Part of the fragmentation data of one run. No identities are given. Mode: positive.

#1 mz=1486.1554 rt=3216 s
ions = [
    (718.6536,88),
    (719.6210,4),
    (732.6957,14),
    (742.7041,8),
    (744.7653,9),
    (767.7455,4),
    (768.6687,100),
    (769.6537,5),
    (782.8224,12),
    (901.7753,6),
    (951.7396,10),
    (1427.2950,6)
]

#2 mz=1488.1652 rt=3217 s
ions = [
    (718.6688,80),
    (719.6906,82),
    (720.6870,16),
    (732.6868,11),
    (733.7098,11),
    (743.6741,6),
    (744.7271,24),
    (745.7418,11),
    (768.6638,79),
    (769.6989,100),
    (770.6924,20),
    (782.6742,13),
    (783.6800,15),
    (901.7709,6),
    (902.7452,7),
    (951.7717,5),
    (952.7654,10),
    (1428.2949,9)
]

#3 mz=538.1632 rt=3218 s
ions = [
    (149.0447,85),
    (151.0413,24),
    (167.0551,19),
    (221.0840,15),
    (223.0650,11),
    (281.0506,56),
    (282.0512,23),
    (283.0476,68),
    (299.0611,77),
    (300.0618,36),
    (301.0585,100),
    (343.0155,13),
    (344.9765,14),
    (345.9766,11),
    (346.9731,27),
    (361.0260,20),
    (416.0369,11),
    (417.0341,80)
]

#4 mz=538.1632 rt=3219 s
ions = [
    (281.0716,8),
    (283.0434,11),
    (505.1793,33),
    (520.2592,4),
    (521.1788,100)
]

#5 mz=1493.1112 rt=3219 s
ions = [
    (734.6467,96),
    (735.5089,4),
    (748.7490,13),
    (760.6456,100),
    (774.7062,16),
    (917.6807,6),
    (943.7500,6),
    (1435.1519,8)
]

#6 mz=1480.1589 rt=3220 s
ions = [
    (718.6467,89),
    (719.6562,100),
    (720.6480,16),
    (732.6748,10),
    (733.7092,13),
    (734.6448,21),
    (735.6805,20),
    (744.6998,31),
    (745.6931,37),
    (746.6825,9),
    (760.6505,60),
    (761.6607,74),
    (762.6775,13),
    (774.6712,15),
    (775.6718,16),
    (943.7407,8),
    (944.7312,10),
    (1420.1443,12)
]

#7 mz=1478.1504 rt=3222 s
ions = [
    (718.6296,100),
    (732.6843,10),
    (734.6082,24),
    (735.6713,8),
    (742.6403,6),
    (743.6877,6),
    (744.7242,34),
    (748.6193,5),
    (760.6403,75),
    (774.7024,13),
    (901.7439,5),
    (943.8082,10),
    (1419.1858,5)
]

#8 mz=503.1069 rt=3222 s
ions = [
    (147.0651,4),
    (149.0447,100),
    (167.0552,24),
    (221.0838,17),
    (239.0950,7),
    (281.0507,52),
    (299.0612,66),
    (326.9657,9),
    (341.0186,9),
    (344.9761,50),
    (359.0273,13),
    (415.0356,19)
]

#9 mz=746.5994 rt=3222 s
ions = [
    (184.0019,100),
    (184.9921,20),
    (186.0035,6),
    (605.5782,8),
    (623.5172,5),
    (703.4968,43)
]

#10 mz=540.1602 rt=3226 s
ions = [
    (149.0446,64),
    (150.0434,15),
    (151.0414,48),
    (281.0513,18),
    (282.0516,20),
    (283.0479,66),
    (284.0484,23),
    (285.0446,27),
    (299.0609,33),
    (300.0620,27),
    (301.0587,100),
    (302.0589,36),
    (303.0556,32),
    (346.9736,23),
    (348.9703,19),
    (417.0348,26),
    (418.0348,17),
    (419.0320,74)
]

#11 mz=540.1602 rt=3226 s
ions = [
    (283.0571,11),
    (284.0674,4),
    (285.0762,6),
    (507.1736,29),
    (523.1669,100)
]

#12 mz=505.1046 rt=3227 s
ions = [
    (149.0446,100),
    (151.0412,19),
    (167.0547,26),
    (169.0538,7),
    (221.0841,12),
    (281.0507,20),
    (282.0518,11),
    (283.0476,32),
    (299.0604,27),
    (300.0618,15),
    (301.0589,41),
    (343.0118,8),
    (344.9761,23),
    (345.9771,11),
    (346.9724,37),
    (360.0330,7),
    (361.0242,14),
    (417.0339,47)
]

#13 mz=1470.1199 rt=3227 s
ions = [
    (734.6605,47),
    (735.6466,100),
    (736.6155,44),
    (748.8625,10),
    (749.6890,11),
    (918.8767,8),
    (1410.1825,5)
]

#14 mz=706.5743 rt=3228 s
ions = [
    (184.0636,41),
    (185.0616,4),
    (266.2827,100),
    (268.3379,5),
    (583.7629,5),
    (663.6511,7)
]

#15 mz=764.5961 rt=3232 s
ions = [
    (184.0730,100),
    (185.0767,38),
    (186.0774,43),
    (187.0810,10)
]

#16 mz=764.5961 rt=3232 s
ions = [
    (184.0853,100),
    (185.1548,32),
    (186.0302,49),
    (187.1372,9),
    (523.5379,7),
    (581.7085,4),
    (623.5691,4),
    (705.5930,56),
    (706.5703,13),
    (721.8176,5)
]

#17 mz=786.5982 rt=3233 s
ions = [
    (184.1243,100),
    (210.0599,6),
    (367.1689,6),
    (423.3600,9),
    (503.2767,11),
    (505.4679,9),
    (601.9541,19),
    (663.5341,9),
    (665.2122,7),
    (680.8492,5),
    (691.2594,4),
    (727.7170,26)
]

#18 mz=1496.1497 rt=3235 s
ions = [
    (734.6201,79),
    (735.6523,96),
    (736.7307,26),
    (748.7448,15),
    (749.6829,12),
    (750.7588,5),
    (760.6537,80),
    (761.6531,100),
    (762.6342,32),
    (774.6787,11),
    (775.6954,17),
    (776.7775,5),
    (917.6699,4),
    (918.7544,6),
    (943.8092,5),
    (944.7925,6),
    (1436.3702,6),
    (1437.3416,5)
]

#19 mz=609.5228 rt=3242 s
ions = [
    (183.1656,13),
    (213.1868,11),
    (269.2847,10),
    (279.3084,100),
    (285.2338,31),
    (287.2936,35),
    (295.2116,12),
    (305.3778,26),
    (311.2888,10),
    (389.1848,10),
    (481.4425,11),
    (507.5630,11),
    (511.3741,12),
    (517.5831,30),
    (519.6847,10),
    (535.6881,12),
    (553.4868,11),
    (591.6381,42)
]

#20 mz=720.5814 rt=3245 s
ions = [
    (184.0527,100),
    (185.0384,30),
    (186.0740,13)
]

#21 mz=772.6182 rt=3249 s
ions = [
    (184.0298,100),
    (184.9825,19),
    (185.9885,8),
    (412.2886,6),
    (631.5912,13),
    (649.6281,9),
    (729.5378,77)
]

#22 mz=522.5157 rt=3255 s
ions = [
    (184.0810,24),
    (493.8611,11),
    (504.4582,100),
    (505.5956,6)
]

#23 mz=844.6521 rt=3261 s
ions = [
    (184.0879,59),
    (464.5402,12),
    (478.4763,9),
    (504.4710,6),
    (505.5864,10),
    (532.2905,8),
    (562.4745,6),
    (577.7168,6),
    (578.5916,9),
    (588.4103,11),
    (660.2717,16),
    (661.5375,9),
    (688.7043,7),
    (783.6748,9),
    (784.5585,5),
    (785.6113,100),
    (812.7988,16),
    (826.9341,17)
]

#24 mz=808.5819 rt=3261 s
ions = [
    (95.0856,6),
    (109.1013,5),
    (121.1012,4),
    (146.9817,100),
    (184.0730,27),
    (265.2521,6),
    (467.2529,7),
    (603.5341,23),
    (625.5157,19)
]

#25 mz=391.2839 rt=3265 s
ions = [
    (149.0231,26),
    (293.3028,100),
    (391.2794,45)
]

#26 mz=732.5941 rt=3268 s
ions = [
    (184.1766,32),
    (586.0643,4),
    (586.8185,21),
    (587.6470,100),
    (608.7581,49),
    (609.7065,86),
    (612.7949,7)
]

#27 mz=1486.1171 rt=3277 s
ions = [
    (115.0264,7),
    (184.0730,100),
    (251.1581,8),
    (299.7133,6),
    (313.8666,6),
    (387.3586,6),
    (479.6932,7),
    (786.5891,7),
    (899.4701,7),
    (1026.3887,7),
    (1054.2566,6),
    (1114.6227,6),
    (1183.8209,6),
    (1184.4756,9),
    (1193.6134,7),
    (1297.8228,13),
    (1298.5421,18),
    (1432.4526,7)
]

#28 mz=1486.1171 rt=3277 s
ions = [
    (577.6632,55),
    (627.5421,51),
    (628.8959,11),
    (690.5987,13),
    (692.7832,27),
    (718.6891,100),
    (742.7093,14),
    (744.6869,91),
    (760.6708,38),
    (763.0316,9),
    (767.8250,32),
    (768.7141,88),
    (770.6508,46),
    (782.7527,33),
    (792.9104,19),
    (794.8976,11),
    (925.7905,18),
    (950.7556,11)
]

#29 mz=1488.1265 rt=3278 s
ions = [
    (669.5297,43),
    (718.5533,74),
    (732.7467,49),
    (743.5566,58),
    (744.7577,100),
    (758.7019,34),
    (769.4059,31),
    (770.6227,58),
    (794.6665,20),
    (829.9263,28),
    (884.6853,25),
    (885.6029,54),
    (911.6421,30),
    (927.7491,32),
    (953.6692,26),
    (1121.7626,25),
    (1422.9229,71),
    (1429.1689,21)
]

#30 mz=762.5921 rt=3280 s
ions = [
    (184.0463,100),
    (185.0389,33),
    (186.0425,10),
    (378.2937,12),
    (385.3932,5)
]

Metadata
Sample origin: Homo sapiens
Mass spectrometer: LTQ Orbitrap Velos
Strain: Calu-3
Method: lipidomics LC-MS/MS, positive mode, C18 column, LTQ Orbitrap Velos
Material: cultured lung cells, lipid extract
Time: 48 h
Treatment: mock infection
Extract: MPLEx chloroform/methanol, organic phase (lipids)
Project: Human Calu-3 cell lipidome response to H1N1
